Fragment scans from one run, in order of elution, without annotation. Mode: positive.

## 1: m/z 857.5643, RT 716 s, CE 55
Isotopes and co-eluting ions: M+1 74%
- very strong, above 50% of base peak: 179.0858, 178.0779
- medium, 4-15%: 180.0891, 93.0373, 86.0971, 84.0815, 69.0707
- weak, below 4%: 112.0761, 91.0581, 79.0217, 77.0425, 75.0268

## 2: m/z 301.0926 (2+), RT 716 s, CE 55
- very strong, above 50% of base peak: 202.0757, 179.0859, 178.0781, 133.1015
- strong, 15-50%: 304.8770, 180.0894, 173.1327, 165.0704
- medium, 4-15%: 350.8810, 330.0334, 238.3482, 238.3338, 235.6097, 202.0667, 201.0329, 194.3263, 191.1132, 165.9785, 131.0857, 117.9592, 88.2569, 84.3691, 84.0814, 81.0706, 80.7544, 77.3743, 71.1250, 71.0750

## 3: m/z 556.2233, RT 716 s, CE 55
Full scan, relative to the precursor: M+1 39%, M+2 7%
- very strong, above 50% of base peak: 179.0858, 178.0779
- medium, 4-15%: 180.0891, 95.0609
- weak, below 4%: 112.0874

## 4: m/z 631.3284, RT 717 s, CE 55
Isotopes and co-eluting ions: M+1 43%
- very strong, above 50% of base peak: 179.0859, 85.0767
- strong, 15-50%: 273.0434, 241.0538, 203.0706, 178.0778
- medium, 4-15%: 428.9565, 291.0564, 281.0485, 271.0655, 259.0645, 255.0334, 253.0553, 252.8610, 221.0813, 212.8293, 201.0642, 201.0544, 183.0443, 180.0897, 84.9118, 66.0475, 65.9812, 65.9770, 61.0037, 52.9891, 51.0464

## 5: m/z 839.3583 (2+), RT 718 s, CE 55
- very strong, above 50% of base peak: 179.0859, 178.0779
- strong, 15-50%: 229.0500, 203.0705
- medium, 4-15%: 351.1384, 273.0438, 247.0604, 241.0539, 226.0865, 221.0812, 185.0600, 183.0444, 180.0892
- weak, below 4%: 252.0660, 204.0743, 202.1542, 201.0547, 177.0702

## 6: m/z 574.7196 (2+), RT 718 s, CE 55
- very strong, above 50% of base peak: 179.0861, 178.0780
- strong, 15-50%: 201.0323, 180.0892
- medium, 4-15%: 367.1108, 239.0154, 199.0167, 173.0011, 165.0702, 154.9904
- weak, below 4%: 349.1008, 268.9902, 242.0585, 219.0431, 205.7761, 183.0218, 177.0702, 170.9853, 152.9747, 117.9590, 84.0814

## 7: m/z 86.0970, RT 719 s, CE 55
- very strong, above 50% of base peak: 86.0971
- medium, 4-15%: 69.0707
- weak, below 4%: 70.0659, 69.0343, 58.0660

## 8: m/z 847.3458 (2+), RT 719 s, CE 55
- very strong, above 50% of base peak: 179.0859, 178.0779
- strong, 15-50%: 367.1108, 201.0323
- medium, 4-15%: 349.1002, 239.0155, 199.0168, 180.0892, 173.0011, 165.0701, 154.9904
- weak, below 4%: 368.1138, 366.1144, 242.0588, 183.0218, 170.9853, 117.9590

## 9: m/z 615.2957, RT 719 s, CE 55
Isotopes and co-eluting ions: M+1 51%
- very strong, above 50% of base peak: 69.0455
- strong, 15-50%: 179.0858, 178.0775
- weak, below 4%: 369.2044, 319.9902, 308.9861, 304.1532, 301.7110, 247.8535, 210.9677, 181.0788, 180.0895, 178.0706, 83.0892, 71.9392, 70.0659

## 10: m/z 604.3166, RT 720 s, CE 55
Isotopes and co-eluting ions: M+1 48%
- very strong, above 50% of base peak: 58.0660
- strong, 15-50%: 179.0860, 59.0612
- medium, 4-15%: 304.8683, 178.0779
- weak, below 4%: 356.9189, 310.8438, 194.0966, 86.0972, 73.0292

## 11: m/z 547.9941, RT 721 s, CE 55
- very strong, above 50% of base peak: 179.0859
- strong, 15-50%: 180.0891, 178.0779
- medium, 4-15%: 86.0971, 69.0707
- weak, below 4%: 112.0761

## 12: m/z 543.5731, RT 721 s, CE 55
- very strong, above 50% of base peak: 438.7280, 355.0004, 241.9259, 209.9767, 203.2286, 199.9966, 179.0861, 110.0487, 109.8463
- strong, 15-50%: 104.0274

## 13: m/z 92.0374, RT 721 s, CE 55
- very strong, above 50% of base peak: 52.0191
- strong, 15-50%: 89.0025
- medium, 4-15%: 90.0429, 65.0395, 60.9686, 51.9767

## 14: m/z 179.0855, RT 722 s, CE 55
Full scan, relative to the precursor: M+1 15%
- very strong, above 50% of base peak: 179.0860
- weak, below 4%: 177.0702

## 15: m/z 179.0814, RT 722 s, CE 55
- very strong, above 50% of base peak: 177.0701
- strong, 15-50%: 176.0623, 152.0620

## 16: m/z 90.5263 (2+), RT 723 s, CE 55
- very strong, above 50% of base peak: 115.9645, 113.9641
- strong, 15-50%: 154.9904, 131.9745, 117.9598, 116.9723, 97.0101, 88.0048, 87.0047, 72.9378
- medium, 4-15%: 156.9905, 139.9883, 133.9751, 118.9679, 114.9677, 108.9587, 99.5126, 98.5126, 96.0098, 89.0026, 88.5789, 77.6792, 73.9293, 71.4216, 68.5940, 68.5003, 65.0393, 57.9356

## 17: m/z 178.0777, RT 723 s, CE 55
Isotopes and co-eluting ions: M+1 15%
- very strong, above 50% of base peak: 178.0777
- weak, below 4%: 176.0623, 152.0622

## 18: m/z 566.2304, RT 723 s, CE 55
- very strong, above 50% of base peak: 179.0860, 178.0779
- strong, 15-50%: 221.0808, 203.0706, 180.0892
- medium, 4-15%: 273.0434, 247.0605, 241.0540, 229.0495, 226.0862, 201.0552, 185.0600, 183.0442
- weak, below 4%: 291.0549, 255.0328, 244.0965, 204.0739, 177.0700, 171.1166, 167.0856, 56.9656

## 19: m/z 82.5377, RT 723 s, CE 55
- very strong, above 50% of base peak: 56.0503
- medium, 4-15%: 55.0551
- weak, below 4%: 71.0299, 67.0425, 56.9656

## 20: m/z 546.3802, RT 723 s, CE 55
- very strong, above 50% of base peak: 179.0856
- strong, 15-50%: 178.0778
- medium, 4-15%: 86.0971, 69.0706
- weak, below 4%: 112.0761

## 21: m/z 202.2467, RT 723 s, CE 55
- very strong, above 50% of base peak: 171.7281, 149.0209, 147.1174, 107.2087, 102.7012, 95.8178, 95.0862, 84.5356, 80.7832, 77.5149, 76.5455, 74.3582, 71.2937, 68.6265, 61.8702

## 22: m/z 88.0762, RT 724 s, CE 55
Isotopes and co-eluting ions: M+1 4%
- very strong, above 50% of base peak: 88.0763
- weak, below 4%: 72.0448, 70.0660, 66.0419, 65.9300

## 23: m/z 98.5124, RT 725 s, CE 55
- very strong, above 50% of base peak: 81.0455, 72.9379, 70.0658, 65.9581, 57.9356, 57.0455, 56.9656, 56.9430, 56.0503, 55.0551
- strong, 15-50%: 81.0773, 71.0611, 66.0002, 65.9776, 65.9476

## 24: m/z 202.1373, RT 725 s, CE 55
- very strong, above 50% of base peak: 147.1168, 145.1013, 133.1014, 119.0859, 105.0704, 95.0863
- strong, 15-50%: 131.0864, 129.0702, 121.1015, 121.0439, 81.0778

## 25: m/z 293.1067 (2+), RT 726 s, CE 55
- very strong, above 50% of base peak: 179.0859, 178.0779
- strong, 15-50%: 221.0811, 203.0704, 183.0443
- medium, 4-15%: 273.0434, 247.0605, 241.0537, 229.0498, 226.0863, 201.0547, 185.0600, 180.0891
- weak, below 4%: 259.0643, 165.0340, 110.0605, 56.9657

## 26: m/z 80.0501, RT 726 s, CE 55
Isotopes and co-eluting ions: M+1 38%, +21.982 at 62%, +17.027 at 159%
- very strong, above 50% of base peak: 80.0502
- strong, 15-50%: 54.0347
- medium, 4-15%: 53.0395, 53.0030
- weak, below 4%: 56.9763

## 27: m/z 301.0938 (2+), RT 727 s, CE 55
- very strong, above 50% of base peak: 179.0861, 178.0780
- strong, 15-50%: 304.8826, 304.8609, 165.0703, 133.1015
- medium, 4-15%: 562.0018, 500.3745, 316.7267, 234.4392, 201.0323, 200.0348, 165.5324, 159.5473, 133.4103, 123.0215, 119.0858, 105.0703, 82.4468, 81.0706, 71.4549, 71.4205, 71.4097, 65.9177, 65.8362, 63.1443, 61.0716, 53.7526

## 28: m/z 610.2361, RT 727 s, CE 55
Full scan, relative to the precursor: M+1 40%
- very strong, above 50% of base peak: 195.0807, 167.0858
- medium, 4-15%: 304.8689, 217.0038, 205.0760, 196.0841, 193.0225, 191.0241, 180.0891, 179.0863, 178.0780, 177.0703, 173.9980, 168.0893, 165.0702, 150.0167, 148.0182, 148.0009, 146.0030
- weak, below 4%: 235.0148, 219.0018, 192.0073, 189.0087, 176.0625, 175.9959, 164.0130, 152.0622, 149.0025

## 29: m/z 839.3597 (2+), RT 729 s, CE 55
- very strong, above 50% of base peak: 179.0858, 178.0778
- strong, 15-50%: 229.0497, 203.0704
- medium, 4-15%: 351.1381, 273.0437, 252.0657, 247.0603, 241.0537, 226.0864, 221.0810, 185.0600, 183.0443, 180.0891
- weak, below 4%: 271.0645, 255.0330, 253.0539, 204.0746, 202.1367, 201.0547

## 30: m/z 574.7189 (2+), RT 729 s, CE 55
- very strong, above 50% of base peak: 179.0859, 178.0778
- strong, 15-50%: 180.0891
- medium, 4-15%: 367.1111, 239.0154, 201.0321, 199.0163, 173.0011, 165.0701, 154.9904, 117.9590
- weak, below 4%: 349.1012, 219.0433, 183.0220, 170.9853

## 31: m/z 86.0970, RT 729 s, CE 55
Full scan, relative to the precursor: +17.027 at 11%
- very strong, above 50% of base peak: 86.0971
- medium, 4-15%: 69.0707
- weak, below 4%: 70.0659, 58.0659

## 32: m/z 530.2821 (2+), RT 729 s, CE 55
- very strong, above 50% of base peak: 179.0858
- strong, 15-50%: 178.0779
- medium, 4-15%: 367.1107, 204.2495, 201.0324, 180.0890, 173.0012, 165.0705, 154.9904
- weak, below 4%: 349.1008, 304.8680, 239.0155, 199.0169, 195.0808, 183.0218, 167.0856, 98.0606

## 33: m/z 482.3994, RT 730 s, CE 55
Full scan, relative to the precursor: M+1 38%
- very strong, above 50% of base peak: 411.6952, 211.9491, 201.0542, 179.0855, 178.0774, 105.0339, 95.0861, 65.9242, 61.0146
- strong, 15-50%: 258.1629, 205.1867, 121.1015, 61.0277

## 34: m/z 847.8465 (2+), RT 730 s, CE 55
- very strong, above 50% of base peak: 179.0858, 178.0779
- strong, 15-50%: 201.0322
- medium, 4-15%: 367.1107, 349.1002, 199.0166, 180.0891, 173.0010, 165.0701, 154.9904
- weak, below 4%: 368.1140, 239.0153, 219.0427, 183.0218, 170.9854, 117.9590

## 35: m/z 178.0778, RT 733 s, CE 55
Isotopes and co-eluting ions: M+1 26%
- very strong, above 50% of base peak: 178.0778
- weak, below 4%: 176.0623, 152.0621

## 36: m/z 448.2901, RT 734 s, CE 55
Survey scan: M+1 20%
- very strong, above 50% of base peak: 225.0912
- strong, 15-50%: 211.0753, 187.0757, 179.0858, 129.0185
- medium, 4-15%: 238.0988, 224.0839, 210.0677, 182.0726, 178.0779, 171.0808, 165.0702, 159.0806, 157.0137, 139.0027, 138.0551, 133.0286, 105.0341, 69.0707, 57.0707, 55.0551
- weak, below 4%: 316.1961, 239.1075, 208.2554, 185.0816, 84.0446, 83.0863, 71.0519

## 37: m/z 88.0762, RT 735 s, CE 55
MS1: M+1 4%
- very strong, above 50% of base peak: 88.0764
- weak, below 4%: 77.9207, 70.0659

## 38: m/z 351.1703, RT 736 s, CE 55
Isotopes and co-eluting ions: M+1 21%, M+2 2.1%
- very strong, above 50% of base peak: 179.0859, 178.0780
- medium, 4-15%: 204.7588, 93.0372, 91.0580, 77.0424, 75.0269, 69.0706
- weak, below 4%: 304.8802, 304.8645, 204.7698, 180.0890, 79.0218, 73.0476, 61.0113, 59.0321

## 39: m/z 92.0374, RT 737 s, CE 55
- very strong, above 50% of base peak: 52.0191
- strong, 15-50%: 89.0024, 65.0394
- medium, 4-15%: 81.0677, 65.9990, 65.9671, 65.9607, 65.9057, 65.9028, 61.0263, 59.9681

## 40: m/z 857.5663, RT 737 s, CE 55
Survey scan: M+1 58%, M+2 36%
- very strong, above 50% of base peak: 179.0857
- strong, 15-50%: 178.0779
- medium, 4-15%: 180.0890, 93.0372, 86.0970, 84.0814, 69.0706
- weak, below 4%: 112.0761, 91.0580, 77.0424, 75.0268

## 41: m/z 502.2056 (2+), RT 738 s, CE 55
- very strong, above 50% of base peak: 179.0857
- strong, 15-50%: 178.0779
- medium, 4-15%: 201.0321, 180.0889, 165.0701, 86.0971
- weak, below 4%: 367.1115, 191.0858, 173.0009

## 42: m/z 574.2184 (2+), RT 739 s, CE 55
- very strong, above 50% of base peak: 179.0859, 178.0779
- medium, 4-15%: 367.1108, 208.5031, 201.0319, 199.0168, 180.0891, 173.0009, 165.0702, 119.0858
- weak, below 4%: 1046.8671, 1046.7368, 686.8450, 604.6064, 351.0477, 349.0992, 324.5339, 307.6490, 286.9979, 248.1610, 239.0155, 219.0430, 154.9905, 149.1334, 118.9616, 117.9589, 81.1522, 81.0705

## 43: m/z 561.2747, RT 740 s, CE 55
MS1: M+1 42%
- very strong, above 50% of base peak: 179.0858, 178.0778
- strong, 15-50%: 193.1013
- medium, 4-15%: 193.0649, 180.0890, 165.0701, 86.0970
- weak, below 4%: 293.1661, 194.1046, 177.0695, 130.0652, 69.0707, 65.9439

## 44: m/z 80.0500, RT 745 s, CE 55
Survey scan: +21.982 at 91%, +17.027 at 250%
- very strong, above 50% of base peak: 80.0501
- strong, 15-50%: 54.0346
- medium, 4-15%: 53.0394, 53.0030
- weak, below 4%: 72.9031, 65.8869, 55.9127

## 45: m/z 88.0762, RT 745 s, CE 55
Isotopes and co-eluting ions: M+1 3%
- very strong, above 50% of base peak: 88.0763
- weak, below 4%: 74.0914, 70.0658, 66.0003

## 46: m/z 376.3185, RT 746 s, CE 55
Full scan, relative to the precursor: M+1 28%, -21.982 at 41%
- very strong, above 50% of base peak: 304.8712
- strong, 15-50%: 178.0779, 81.0707, 65.9592, 65.9392
- medium, 4-15%: 229.1016, 175.1608

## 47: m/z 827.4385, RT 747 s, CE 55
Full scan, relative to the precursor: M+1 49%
- very strong, above 50% of base peak: 179.0860, 178.0778
- strong, 15-50%: 280.2628, 205.2121, 205.2019, 180.0888
- medium, 4-15%: 750.2050, 494.2133, 304.8806, 304.8645, 201.0328, 168.9901, 165.0697, 118.0800, 115.0263

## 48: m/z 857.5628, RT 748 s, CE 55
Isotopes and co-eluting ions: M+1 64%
- very strong, above 50% of base peak: 179.0858, 178.0779
- medium, 4-15%: 180.0890, 112.0760, 93.0372, 86.0971, 69.0707
- weak, below 4%: 304.8704, 91.0580, 84.0814, 79.0216, 77.0424, 75.0268

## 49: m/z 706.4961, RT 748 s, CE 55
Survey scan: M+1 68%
- very strong, above 50% of base peak: 327.0782
- strong, 15-50%: 439.2031, 383.1405, 57.0708
- medium, 4-15%: 495.2672, 328.0825, 327.0995, 251.0471, 233.0367, 179.0856, 178.0779, 91.0547, 81.0707
- weak, below 4%: 334.1262, 333.1854, 316.7329, 147.1173, 142.1566, 102.0765, 65.9889, 61.0476

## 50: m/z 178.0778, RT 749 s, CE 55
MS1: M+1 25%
- very strong, above 50% of base peak: 178.0777
- weak, below 4%: 176.0621, 152.0621

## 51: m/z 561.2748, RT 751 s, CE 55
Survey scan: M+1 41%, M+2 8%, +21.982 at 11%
- very strong, above 50% of base peak: 179.0858, 178.0778
- strong, 15-50%: 193.1013
- medium, 4-15%: 86.0970
- weak, below 4%: 180.0888, 177.0702, 165.0699, 69.0707

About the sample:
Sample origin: Bacteroides thetaiotaomicron
Acquired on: Thermo Q-Exactive HF
Strain: ATCC 29148
Method: Fmoc-derivatization-LC-HRMS
Time: 24 h
Treatment: 13C-labelled inulin tracer
Material: microbial cells
Run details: sample source: Bacteroides thetaiotaomicron cells
Title: Investigation of polyamine biosynthesis and metabolism in gut microbiome by stale isotope resolved metabolomics
